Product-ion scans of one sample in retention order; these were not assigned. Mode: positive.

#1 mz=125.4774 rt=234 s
62.9284|100;
64.9265|42;
65.0381|21;
67.0540|27;
69.0696|23;
70.0647|90;
71.0490|16;
71.0850|19;
73.0282|21;
77.0381|46;
79.0535|32;
80.0508|15;
81.0697|25;
87.0432|29;
88.0754|29;
89.0587|47;
90.9753|13;
91.0536|20;
93.0693|16;
95.0845|24;
119.0848|11;
123.0796|17

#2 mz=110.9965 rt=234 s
62.9285|100;
64.9267|38;
65.0378|12;
67.0536|29;
69.0690|18;
70.0645|57;
71.0491|17;
71.0843|10;
73.0286|15;
77.0382|32;
79.0536|24;
80.0505|12;
81.0689|17;
83.0841|9;
87.0441|24;
88.0747|28;
89.0594|37;
91.0534|21;
93.0694|15;
95.0844|13;
105.0685|14;
107.0856|9

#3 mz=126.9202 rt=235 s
62.9284|100;
64.9271|40;
65.0381|13;
67.0534|24;
69.0695|20;
70.0647|83;
71.0491|21;
71.0839|11;
73.0280|20;
77.0381|32;
79.0538|24;
80.0516|10;
81.0689|19;
87.0436|22;
88.0749|33;
89.0591|47;
90.9754|11;
91.0536|24;
95.0847|17;
105.0690|11;
109.0999|9;
119.0836|8

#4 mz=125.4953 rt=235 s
62.9285|100;
64.9263|42;
65.0374|17;
67.0535|34;
69.0697|21;
70.0647|83;
71.0487|16;
71.0846|18;
73.0282|21;
77.0376|30;
79.0536|14;
81.0691|26;
87.0439|20;
88.0755|32;
89.0588|42;
91.0530|23;
95.0846|19;
102.0893|10;
105.0686|15;
106.0640|12;
107.0847|15;
123.0793|12

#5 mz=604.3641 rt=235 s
62.9224|100;
64.9202|43;
65.0313|19;
67.0469|31;
69.0616|16;
70.0580|84;
71.0415|20;
73.0208|17;
77.0306|27;
79.0455|18;
80.0426|11;
81.0615|24;
87.0352|27;
88.0666|25;
89.0505|47;
90.9676|9;
91.0442|24;
93.0598|11;
95.0756|13;
105.0582|15;
107.0741|9;
119.0732|9

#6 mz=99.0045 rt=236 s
62.9286|100;
64.9267|46;
65.0382|9;
67.0534|26;
68.0481|9;
69.0320|9;
69.0695|17;
70.0647|63;
71.0492|15;
71.0847|9;
73.0279|17;
77.0379|33;
79.0536|22;
80.0520|8;
81.0696|18;
87.0434|24;
88.0749|29;
89.0590|42;
90.9754|10;
91.0533|24;
93.0668|12;
95.0845|14

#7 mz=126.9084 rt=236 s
62.9230|100;
64.9206|34;
65.0323|11;
67.0472|27;
69.0632|16;
70.0585|59;
71.0426|19;
73.0213|16;
77.0310|35;
79.0463|21;
80.0457|11;
81.0618|23;
83.0775|11;
87.0357|17;
88.0669|31;
89.0513|50;
90.9673|14;
91.0454|26;
93.0597|18;
95.0760|13;
105.0580|10;
123.0689|13

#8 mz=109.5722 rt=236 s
62.9284|100;
64.9264|42;
65.0376|10;
67.0535|24;
68.0495|8;
69.0692|19;
70.0646|63;
71.0485|17;
71.0849|11;
73.0275|11;
77.0373|28;
79.0532|20;
80.0524|9;
81.0689|16;
84.0800|9;
87.0429|13;
88.0750|21;
89.0588|32;
90.9763|8;
91.0537|21;
93.0683|14;
105.0690|16

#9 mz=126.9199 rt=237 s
62.9285|100;
64.9266|46;
65.0381|9;
67.0537|26;
69.0697|20;
70.0648|76;
71.0479|20;
73.0283|22;
77.0380|42;
79.0539|27;
81.0696|29;
87.0430|21;
88.0752|27;
89.0588|51;
90.9753|11;
91.0537|30;
93.0688|16;
95.0854|17;
105.0692|12;
107.0844|10;
119.0846|10;
123.0807|12

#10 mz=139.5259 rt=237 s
62.9284|100;
64.9265|40;
67.0537|24;
69.0688|17;
70.0651|71;
71.0493|20;
71.0847|17;
73.0277|13;
77.0385|25;
79.0534|28;
80.0512|12;
81.0695|25;
87.0435|28;
88.0750|22;
89.0588|55;
90.9759|11;
91.0539|30;
93.0692|13;
95.0848|17;
97.0623|11;
123.0796|10;
133.0843|11

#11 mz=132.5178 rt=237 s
62.9283|100;
64.9265|44;
65.0377|14;
67.0535|35;
69.0696|13;
70.0645|89;
71.0486|18;
71.0849|13;
73.0277|18;
77.0375|35;
79.0542|27;
80.0518|13;
81.0696|20;
83.0487|13;
87.0429|31;
88.0743|35;
89.0591|50;
90.9756|19;
91.0534|21;
93.0689|18;
95.0842|20;
105.0690|12

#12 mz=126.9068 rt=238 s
62.9220|100;
64.9202|35;
65.0313|16;
67.0469|29;
69.0623|22;
70.0578|99;
71.0416|23;
71.0778|16;
73.0203|21;
77.0303|32;
79.0461|29;
81.0610|26;
87.0349|24;
88.0663|35;
89.0499|44;
90.9675|9;
91.0446|23;
93.0594|11;
95.0754|18;
105.0590|15;
107.0755|14;
123.0691|15

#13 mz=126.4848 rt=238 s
62.9287|100;
64.9264|36;
65.0376|14;
67.0538|37;
69.0695|19;
70.0647|88;
71.0481|27;
71.0672|10;
71.0850|18;
73.0279|20;
77.0380|36;
79.0537|28;
81.0699|17;
87.0432|16;
88.0751|37;
89.0590|41;
90.9760|12;
91.0534|29;
93.0680|12;
94.0657|11;
95.0850|18;
107.0841|13

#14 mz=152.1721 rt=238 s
62.9283|96;
64.9263|39;
65.0380|12;
67.0537|23;
69.0690|17;
70.0647|100;
71.0482|20;
71.0845|14;
73.0272|12;
77.0378|34;
79.0530|33;
81.0700|23;
87.0430|17;
88.0750|39;
89.0589|42;
90.9757|11;
91.0542|22;
93.0566|11;
93.0690|12;
95.0850|16;
119.0843|11;
123.0794|12

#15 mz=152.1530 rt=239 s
62.9286|100;
64.9268|38;
67.0535|39;
69.0698|19;
70.0645|97;
71.0481|22;
71.0850|21;
73.0268|15;
77.0383|34;
79.0540|27;
81.0697|32;
83.0486|13;
87.0434|27;
88.0749|41;
89.0591|50;
91.0534|29;
93.0690|15;
95.0845|13;
105.0682|14;
107.0841|12;
119.0841|21;
133.0845|15

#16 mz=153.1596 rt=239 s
62.0590|12;
62.9285|99;
64.9265|34;
67.0535|26;
69.0691|20;
70.0644|100;
71.0485|20;
71.0844|14;
73.0276|25;
77.0381|32;
79.0533|19;
81.0691|22;
87.0435|17;
88.0748|40;
89.0591|43;
91.0533|31;
95.0848|16;
105.0682|12;
107.0850|13;
119.0845|21;
123.0813|12;
133.0859|12

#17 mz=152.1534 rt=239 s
62.9284|98;
64.9265|41;
67.0536|29;
69.0693|21;
70.0644|100;
71.0490|18;
71.0848|16;
73.0279|25;
77.0381|45;
79.0534|31;
80.0513|16;
81.0689|39;
83.0479|14;
87.0443|25;
88.0748|33;
89.0588|57;
91.0533|32;
93.0693|14;
105.0695|21;
107.0848|28;
119.0841|69;
133.0853|16

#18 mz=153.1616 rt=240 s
62.0600|14;
62.9282|92;
64.9265|36;
65.0380|13;
67.0536|27;
69.0330|14;
69.0690|18;
70.0646|80;
71.0486|17;
71.0847|16;
77.0384|37;
79.0537|22;
81.0692|24;
83.0474|13;
87.0434|20;
88.0751|31;
89.0585|40;
91.0535|36;
95.0851|16;
105.0688|15;
107.0846|43;
119.0846|100

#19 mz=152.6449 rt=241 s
62.9286|23;
64.9263|10;
65.0385|5;
67.0537|10;
69.0332|14;
69.0696|5;
70.0645|18;
71.0487|8;
73.0279|6;
77.0383|11;
79.0536|7;
81.0691|7;
83.0486|6;
87.0433|6;
88.0758|8;
89.0591|14;
91.0538|22;
105.0691|7;
107.0851|35;
119.0846|100;
120.0881|11;
135.0791|11

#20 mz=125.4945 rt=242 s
62.9285|16;
64.9267|7;
65.0381|4;
67.0537|5;
69.0327|10;
69.0691|3;
70.0644|8;
71.0486|4;
73.0275|4;
77.0378|6;
79.0535|7;
81.0690|3;
83.0482|5;
85.0277|4;
88.0750|5;
89.0590|8;
91.0533|16;
105.0684|5;
107.0849|37;
108.0872|4;
119.0845|100;
120.0874|8

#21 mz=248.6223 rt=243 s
62.9286|10;
64.9268|6;
65.0378|3;
67.0534|4;
69.0332|8;
70.0648|6;
71.0485|4;
77.0376|4;
79.0540|5;
81.0694|3;
83.0487|4;
85.0278|3;
87.0432|3;
88.0746|4;
89.0590|5;
91.0533|14;
105.0690|3;
107.0848|32;
108.0882|4;
119.0848|100;
120.0879|8;
135.0795|10

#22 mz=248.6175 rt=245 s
62.9284|12;
64.9264|5;
65.0378|4;
67.0533|4;
69.0328|9;
70.0648|19;
71.0482|4;
73.0279|3;
77.0383|7;
79.0540|4;
83.0483|3;
85.0278|5;
87.0433|3;
88.0751|6;
89.0590|7;
91.0535|15;
105.0689|4;
107.0845|33;
108.0876|3;
119.0847|100;
120.0877|8;
135.0794|8

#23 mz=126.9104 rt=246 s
62.9240|61;
64.9218|27;
65.0332|14;
67.0487|20;
69.0279|10;
69.0641|13;
70.0596|98;
71.0801|10;
73.0222|19;
77.0325|27;
79.0477|16;
81.0632|13;
83.0426|13;
87.0370|24;
88.0684|26;
89.0525|33;
90.9688|10;
91.0466|35;
105.0615|14;
107.0770|46;
119.0759|100;
120.0777|10

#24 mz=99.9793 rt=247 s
62.9286|84;
64.9265|37;
65.0370|12;
67.0537|25;
69.0322|10;
69.0696|13;
70.0645|100;
71.0486|15;
71.0849|11;
73.0275|13;
77.0378|32;
79.0541|18;
80.0529|11;
81.0694|20;
83.0481|11;
87.0434|25;
88.0745|24;
89.0592|46;
90.9752|9;
91.0534|32;
93.0687|12;
95.0842|11

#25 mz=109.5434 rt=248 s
62.9222|75;
64.9203|28;
65.0319|12;
67.0470|29;
69.0630|12;
70.0579|100;
71.0415|12;
71.0783|10;
73.0204|15;
77.0303|31;
79.0459|17;
81.0618|19;
87.0349|19;
88.0668|23;
89.0504|37;
90.9662|10;
91.0450|26;
93.0603|12;
95.0752|13;
101.0494|9;
105.0591|10;
107.0742|18

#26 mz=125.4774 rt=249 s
62.9285|58;
64.9266|26;
67.0536|16;
69.0694|11;
70.0646|100;
71.0486|11;
71.0839|9;
73.0280|16;
77.0381|23;
79.0536|16;
80.0508|8;
81.0689|11;
87.0435|21;
88.0748|31;
89.0591|35;
91.0534|17;
93.0688|11;
95.0849|9;
105.0686|9;
107.0841|9;
119.0843|14;
123.0801|8

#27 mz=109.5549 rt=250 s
62.9288|75;
64.9267|33;
65.0383|7;
67.0536|22;
69.0696|15;
70.0646|100;
71.0484|14;
71.0844|13;
73.0283|13;
77.0381|33;
79.0537|20;
81.0690|18;
87.0433|17;
88.0753|33;
89.0588|48;
91.0543|20;
93.0686|13;
95.0848|9;
102.0670|8;
105.0689|8;
107.0478|7;
107.0860|13

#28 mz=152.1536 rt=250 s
62.9284|88;
64.9267|37;
65.0382|10;
67.0535|27;
69.0698|16;
70.0646|100;
71.0488|14;
71.0841|13;
73.0276|18;
77.0381|26;
79.0534|19;
81.0689|15;
87.0441|15;
88.0750|38;
89.0595|45;
91.0540|21;
93.0693|16;
102.0898|11;
105.0693|13;
119.0845|18;
123.0795|12;
133.0854|16

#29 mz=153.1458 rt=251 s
62.9223|100;
64.9202|46;
65.0317|16;
67.0469|42;
69.0622|20;
70.0577|91;
71.0416|18;
73.0205|35;
77.0304|35;
79.0464|29;
80.0462|22;
81.0608|25;
87.0347|35;
88.0669|45;
89.0500|65;
91.0450|27;
93.0602|25;
95.0759|14;
105.0579|18;
107.0737|14;
119.0723|14;
133.0722|24

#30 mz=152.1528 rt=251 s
60.0436|10;
62.9285|100;
64.9267|47;
65.0382|14;
67.0536|27;
69.0686|14;
70.0647|81;
71.0486|21;
73.0275|26;
77.0378|33;
79.0535|18;
81.0692|30;
87.0434|21;
88.0748|38;
89.0589|71;
91.0535|25;
93.0682|11;
95.0847|14;
105.0688|9;
107.0838|15;
119.0845|15;
133.0851|21

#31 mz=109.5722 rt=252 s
62.9284|100;
64.9269|41;
67.0535|33;
69.0694|15;
70.0645|68;
71.0484|19;
71.0851|16;
73.0279|28;
73.0640|12;
77.0380|38;
79.0538|22;
80.0518|13;
81.0692|18;
87.0434|28;
88.0747|29;
89.0592|71;
91.0539|29;
93.0687|15;
95.0851|19;
102.0668|11;
105.0684|10;
107.0839|11

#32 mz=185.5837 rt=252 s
62.9286|100;
64.9268|32;
65.0382|15;
67.0536|36;
69.0685|15;
70.0644|73;
71.0482|17;
71.0849|13;
73.0280|29;
77.0378|29;
79.0536|18;
80.0525|17;
81.0686|19;
87.0430|26;
88.0744|29;
89.0593|64;
91.0535|25;
93.0686|22;
95.0841|15;
105.0684|16;
107.0835|16;
133.0853|16

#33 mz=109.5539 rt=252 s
60.0452|12;
62.9287|100;
64.9266|47;
65.0378|13;
67.0541|38;
69.0691|20;
70.0646|68;
71.0490|21;
71.0848|13;
73.0281|31;
77.0379|39;
79.0542|28;
80.0526|10;
81.0689|25;
87.0439|29;
88.0752|33;
89.0594|74;
91.0530|27;
93.0690|19;
95.0852|15;
105.0685|21;
107.0843|13

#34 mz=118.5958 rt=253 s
62.9285|100;
64.9263|43;
65.0381|19;
67.0539|28;
69.0693|15;
70.0650|52;
71.0481|16;
71.0848|14;
73.0281|35;
77.0382|38;
79.0539|21;
80.0524|12;
81.0700|26;
83.0850|10;
87.0436|24;
88.0754|28;
89.0594|61;
91.0538|28;
93.0684|10;
95.0844|18;
97.0633|11;
107.0849|11

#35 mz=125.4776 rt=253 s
62.9286|100;
64.9266|38;
65.0388|13;
67.0534|39;
69.0699|29;
70.0651|62;
71.0480|13;
73.0276|35;
73.0644|13;
77.0382|38;
79.0538|32;
80.0514|16;
81.0689|28;
87.0437|29;
88.0749|30;
89.0594|84;
90.9756|15;
91.0536|24;
93.0694|22;
95.0851|20;
105.0691|13;
107.0837|13

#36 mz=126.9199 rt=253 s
62.9285|100;
64.9268|41;
65.0380|11;
67.0539|32;
69.0698|20;
70.0649|53;
71.0490|18;
71.0847|10;
73.0281|30;
77.0383|39;
79.0535|23;
80.0537|9;
81.0694|29;
87.0431|26;
88.0751|22;
89.0590|56;
90.9760|9;
91.0538|21;
93.0696|17;
95.0849|23;
105.0694|10;
107.0851|10

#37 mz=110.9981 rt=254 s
62.9286|100;
64.9264|56;
65.0380|14;
67.0537|31;
69.0695|22;
70.0648|51;
71.0485|24;
71.0841|12;
73.0282|37;
77.0379|40;
79.0536|20;
80.0524|17;
81.0692|26;
87.0439|32;
88.0750|29;
89.0593|79;
91.0537|27;
93.0690|20;
95.0851|19;
105.0688|18;
107.0844|19;
109.0997|12

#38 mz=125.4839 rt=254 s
62.9233|100;
64.9211|37;
65.0324|17;
67.0478|29;
69.0634|25;
70.0588|58;
71.0424|17;
73.0214|34;
77.0314|30;
79.0471|19;
81.0624|22;
87.0363|31;
88.0680|17;
89.0514|75;
91.0457|26;
93.0609|20;
95.0766|20;
102.0575|10;
105.0596|12;
107.0758|10;
109.0906|11;
113.0482|12

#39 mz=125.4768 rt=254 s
62.9285|100;
64.9267|40;
65.0380|13;
67.0534|34;
69.0694|21;
70.0645|56;
71.0491|19;
73.0274|25;
77.0377|42;
79.0536|24;
80.0527|13;
81.0695|23;
87.0431|29;
88.0745|23;
89.0594|71;
90.9747|15;
91.0532|30;
93.0688|21;
95.0847|18;
105.0679|13;
107.0845|13;
119.0837|15

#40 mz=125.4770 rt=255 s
62.9285|100;
64.9267|41;
65.0383|12;
67.0538|45;
69.0692|18;
70.0643|49;
71.0491|18;
71.0844|11;
73.0280|35;
73.0640|11;
77.0375|38;
79.0538|25;
81.0688|21;
87.0433|31;
88.0754|25;
89.0592|85;
91.0536|29;
93.0696|15;
95.0845|23;
105.0685|16;
107.0844|12;
119.0845|13

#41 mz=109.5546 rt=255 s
62.9285|100;
64.9267|52;
65.0378|20;
67.0534|37;
69.0325|11;
69.0695|27;
70.0647|65;
71.0486|22;
71.0848|13;
73.0280|35;
77.0377|49;
79.0535|28;
80.0515|12;
81.0697|21;
87.0430|27;
88.0747|19;
89.0594|95;
91.0532|33;
93.0691|21;
95.0847|20;
105.0689|14;
107.0841|20

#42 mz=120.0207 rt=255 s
62.9285|100;
64.9266|38;
67.0537|39;
69.0696|24;
70.0650|52;
71.0488|21;
71.0859|14;
73.0281|37;
73.0641|15;
77.0379|41;
79.0540|30;
81.0695|29;
83.0844|19;
87.0435|25;
88.0746|25;
89.0590|63;
91.0536|33;
93.0689|19;
95.0855|20;
105.0690|10;
107.0841|21;
115.0543|11

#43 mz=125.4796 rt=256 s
62.9287|100;
64.9268|34;
65.0378|14;
67.0535|19;
69.0695|22;
70.0651|49;
71.0486|18;
71.0848|11;
73.0278|34;
77.0383|39;
79.0538|28;
80.0538|14;
81.0690|19;
87.0431|28;
88.0750|21;
89.0591|69;
91.0536|26;
93.0684|15;
95.0845|20;
105.0688|16;
107.0843|19;
123.0798|11

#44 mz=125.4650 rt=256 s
62.9223|100;
64.9207|46;
65.0312|16;
67.0465|43;
69.0628|28;
70.0578|53;
71.0411|24;
71.0778|18;
73.0207|28;
77.0306|36;
79.0452|23;
81.0609|25;
87.0346|33;
88.0665|19;
89.0507|76;
91.0443|25;
93.0600|16;
95.0750|19;
105.0589|14;
107.0738|30;
109.0892|13;
119.0723|16

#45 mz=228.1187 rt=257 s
62.9285|100;
64.9264|54;
65.0377|17;
67.0539|43;
69.0694|22;
70.0644|53;
71.0483|22;
71.0846|22;
73.0277|22;
77.0379|35;
79.0538|31;
80.0529|18;
81.0697|32;
87.0432|28;
89.0591|82;
91.0540|36;
93.0682|21;
95.0850|27;
105.0691|20;
107.0843|19;
119.0841|18;
133.0853|29

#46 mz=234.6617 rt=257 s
62.9285|100;
64.9264|38;
67.0540|30;
69.0689|25;
70.0645|42;
71.0487|18;
71.0853|14;
73.0278|27;
77.0381|43;
79.0539|25;
81.0689|29;
83.0849|16;
87.0433|34;
88.0752|14;
89.0588|71;
91.0534|33;
93.0685|24;
95.0844|21;
105.0689|14;
107.0836|14;
133.0859|18;
135.1152|14

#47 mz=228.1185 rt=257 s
62.9286|100;
64.9265|36;
67.0536|36;
69.0696|13;
70.0651|36;
71.0481|23;
71.0855|14;
73.0280|23;
77.0378|30;
79.0535|19;
80.0512|12;
81.0694|23;
87.0436|23;
88.0745|14;
89.0595|85;
91.0536|26;
93.0682|22;
95.0845|17;
97.0647|13;
107.0842|17;
133.0844|11;
135.1156|15

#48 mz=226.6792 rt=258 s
62.9283|100;
64.9263|37;
65.0380|14;
67.0539|29;
69.0694|21;
70.0652|34;
71.0487|22;
71.0849|19;
73.0281|29;
77.0382|33;
79.0535|27;
81.0697|19;
83.0844|14;
87.0434|17;
89.0591|66;
91.0536|19;
93.0697|19;
95.0848|21;
107.0844|19;
121.0997|13;
133.0858|22;
135.1153|21

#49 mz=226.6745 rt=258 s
62.9286|100;
64.9264|45;
65.0384|15;
67.0541|44;
69.0691|26;
70.0648|45;
71.0849|14;
73.0276|24;
73.0640|16;
77.0380|35;
79.0540|26;
80.0535|15;
81.0693|25;
87.0436|39;
88.0754|16;
89.0591|93;
91.0533|28;
93.0692|22;
95.0841|26;
107.0850|26;
133.0850|26;
135.1150|19

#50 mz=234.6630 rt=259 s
62.9286|100;
64.9268|40;
65.0376|18;
67.0533|22;
69.0689|24;
70.0650|38;
71.0485|17;
73.0271|28;
77.0381|33;
79.0538|29;
81.0693|23;
83.0853|13;
87.0435|29;
89.0593|88;
91.0536|29;
93.0688|24;
95.0843|24;
107.0838|26;
109.1001|17;
123.0795|15;
133.0851|25;
135.1160|17

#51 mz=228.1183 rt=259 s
62.9286|100;
64.9269|40;
65.0387|14;
67.0534|30;
69.0696|18;
70.0652|33;
71.0488|16;
71.0850|12;
73.0280|28;
77.0383|38;
79.0537|23;
81.0690|28;
87.0438|29;
88.0749|13;
89.0592|74;
91.0536|27;
93.0687|16;
95.0843|22;
107.0836|18;
109.1013|12;
133.0869|20;
135.1154|20

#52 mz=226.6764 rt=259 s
62.9285|100;
64.9264|40;
65.0381|16;
67.0537|38;
69.0694|20;
70.0650|40;
71.0491|22;
71.0849|15;
73.0278|28;
77.0378|38;
79.0536|29;
81.0690|25;
87.0436|32;
89.0593|84;
91.0533|26;
93.0678|19;
95.0847|21;
107.0841|21;
119.0838|14;
121.0998|15;
133.0857|25;
135.1161|23

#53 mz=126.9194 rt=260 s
62.9285|100;
64.9269|38;
67.0538|29;
69.0696|26;
70.0642|38;
71.0488|17;
71.0845|11;
73.0273|18;
77.0381|37;
79.0536|32;
81.0690|20;
87.0436|30;
88.0744|12;
89.0590|87;
91.0536|38;
93.0691|25;
95.0851|17;
105.0687|12;
107.0842|19;
119.0839|13;
121.0991|14;
123.0797|13

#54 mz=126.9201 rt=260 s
62.9285|100;
64.9265|41;
67.0541|40;
69.0695|20;
70.0648|39;
71.0484|19;
71.0855|13;
73.0279|27;
77.0378|39;
79.0537|24;
80.0526|13;
81.0694|31;
87.0431|22;
88.0755|14;
89.0592|73;
90.9767|15;
91.0536|25;
93.0688|20;
95.0848|21;
105.0690|20;
107.0845|25;
119.0838|16

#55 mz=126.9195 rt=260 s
62.9284|100;
64.9266|39;
67.0536|29;
69.0696|26;
70.0648|40;
71.0483|17;
71.0853|16;
73.0280|25;
77.0385|33;
79.0530|21;
80.0519|15;
81.0688|25;
83.0850|11;
87.0433|25;
88.0750|18;
89.0593|86;
91.0537|34;
93.0689|20;
95.0845|24;
105.0686|13;
107.0847|19;
119.0845|11

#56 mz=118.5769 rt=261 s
62.9284|96;
64.9267|38;
67.0536|23;
69.0694|33;
70.0647|26;
71.0489|14;
71.0846|14;
73.0280|25;
77.0383|36;
79.0535|22;
81.0692|30;
83.0485|12;
87.0440|32;
89.0592|100;
90.9757|13;
91.0540|29;
93.0689|20;
95.0844|19;
97.0648|13;
105.0691|13;
107.0850|25;
109.0998|15

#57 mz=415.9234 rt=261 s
62.9284|100;
64.9263|38;
67.0533|30;
69.0699|24;
70.0652|36;
71.0486|21;
73.0278|22;
77.0381|40;
79.0543|28;
81.0694|27;
83.0843|14;
87.0435|33;
88.0757|14;
89.0592|79;
91.0537|30;
93.0694|22;
95.0847|28;
105.0681|14;
107.0845|22;
119.0841|13;
133.0859|23;
135.1155|17

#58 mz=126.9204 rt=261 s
62.9287|100;
64.9269|53;
65.0383|15;
67.0537|35;
69.0695|32;
70.0648|41;
71.0481|30;
73.0278|28;
77.0383|30;
79.0533|31;
81.0688|25;
87.0435|31;
88.0756|23;
89.0593|96;
90.9762|18;
91.0533|34;
93.0688|25;
95.0848|20;
97.0641|13;
105.0688|17;
107.0840|14;
121.1012|13

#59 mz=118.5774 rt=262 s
62.9286|100;
64.9263|33;
67.0535|32;
69.0698|24;
70.0652|28;
71.0488|12;
71.0856|12;
73.0283|23;
73.0642|15;
77.0378|34;
79.0537|23;
80.0517|16;
81.0698|24;
83.0853|12;
87.0438|24;
88.0744|14;
89.0592|75;
90.9764|13;
91.0537|24;
93.0681|15;
95.0846|19;
109.0998|11

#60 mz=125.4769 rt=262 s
62.9284|100;
64.9265|36;
67.0532|35;
69.0698|26;
70.0645|38;
71.0494|18;
73.0279|28;
77.0377|35;
79.0538|24;
81.0692|15;
87.0434|29;
88.0748|13;
89.0587|82;
90.9758|12;
91.0539|32;
93.0693|20;
95.0840|16;
101.0575|13;
105.0691|16;
107.0841|18;
109.0998|14;
123.0800|12

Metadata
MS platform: 6540 Q-TOF LC/MS
Preparation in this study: Purified toxin standards analysed by reverse-phase LC-MS/MS on an Agilent 6540 Q-TOF.
Run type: standard
Material: azaspiracid AZA-10
Title: MetaboLights MTBLS599 - GNPS Marine toxins spectral database for dereplication purpose
